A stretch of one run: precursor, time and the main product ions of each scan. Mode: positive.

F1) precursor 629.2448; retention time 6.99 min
major, above 10% of base peak: 105.034 107.087 127.109 145.102 163.082 202.883 215.144 221.113 235.101 261.107 262.112 287.088 288.921 310.169 310.211 369.011 395.189 422.224 425.348 434.311 450.713 474.426 545.950 573.920 627.407.

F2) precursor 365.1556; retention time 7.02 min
major, above 10% of base peak: 107.970 145.069 181.994 191.912 238.031 291.118 301.871 317.201 322.234 325.197 339.223 347.319 363.276.

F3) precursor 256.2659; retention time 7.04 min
major, above 10% of base peak: 116.116 129.924 163.071 168.152 213.915 239.229 256.265. minor, below 10%: 103.078 103.094 109.102 131.107 149.061 149.135 201.185 219.214 233.938 254.248.

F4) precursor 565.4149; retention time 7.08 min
major, above 10% of base peak: 102.065 133.086 309.203 556.898 557.401 557.892 559.878 565.408. minor, below 10%: 149.100 153.051 177.108 221.140 229.939 249.186 257.240 316.164 330.199 339.014 351.269 365.145 377.219 383.291 447.322 539.419 545.956 558.404 563.381 563.882.

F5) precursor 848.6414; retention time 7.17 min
major, above 10% of base peak: 831.594 848.631. minor, below 10%: 155.149 175.116 177.114 213.061 233.170 256.160 263.121 354.230 370.170 448.804 494.816 501.256 733.558 762.792 805.246 808.318 832.618 833.593 845.510 846.570.

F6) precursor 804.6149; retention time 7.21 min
major, above 10% of base peak: 787.584 804.605. minor, below 10%: 133.084 139.071 147.119 173.109 175.101 175.137 177.117 205.144 243.119 261.100 270.222 285.273 299.193 329.307 437.271 521.925 529.981 551.300 562.339 620.090 698.670 775.484 788.576 789.574 798.552 798.788.

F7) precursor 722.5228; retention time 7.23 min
major, above 10% of base peak: 116.105 129.983 253.102 295.114 306.883 312.091 330.228 349.895 373.255 383.293 396.174 411.955 425.342 458.760 544.223 700.200 718.560 719.558 720.531.

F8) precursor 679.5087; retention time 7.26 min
major, above 10% of base peak: 133.090 169.073 337.097 365.143 677.483. minor, below 10%: 167.040 273.128 329.218 366.130 379.120 393.275 447.326 470.355 677.404.

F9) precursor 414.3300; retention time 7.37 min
major, above 10% of base peak: 245.135 414.326. minor, below 10%: 107.967 147.039 165.050 377.203.

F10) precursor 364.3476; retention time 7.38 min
major, above 10% of base peak: 133.086 151.096 197.131 197.227 210.963 243.099 347.320 348.322 349.315.

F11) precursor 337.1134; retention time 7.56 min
major, above 10% of base peak: 107.967 170.130 228.939 235.236 310.267 311.187 317.211 334.356.

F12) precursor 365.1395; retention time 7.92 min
major, above 10% of base peak: 365.136. minor, below 10%: 106.067 165.093 243.099 259.878.

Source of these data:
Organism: Homo sapiens
Acquired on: maXis
Study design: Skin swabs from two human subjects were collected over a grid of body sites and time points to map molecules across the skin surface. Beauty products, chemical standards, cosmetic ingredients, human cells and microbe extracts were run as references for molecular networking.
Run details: material: skin swab
Data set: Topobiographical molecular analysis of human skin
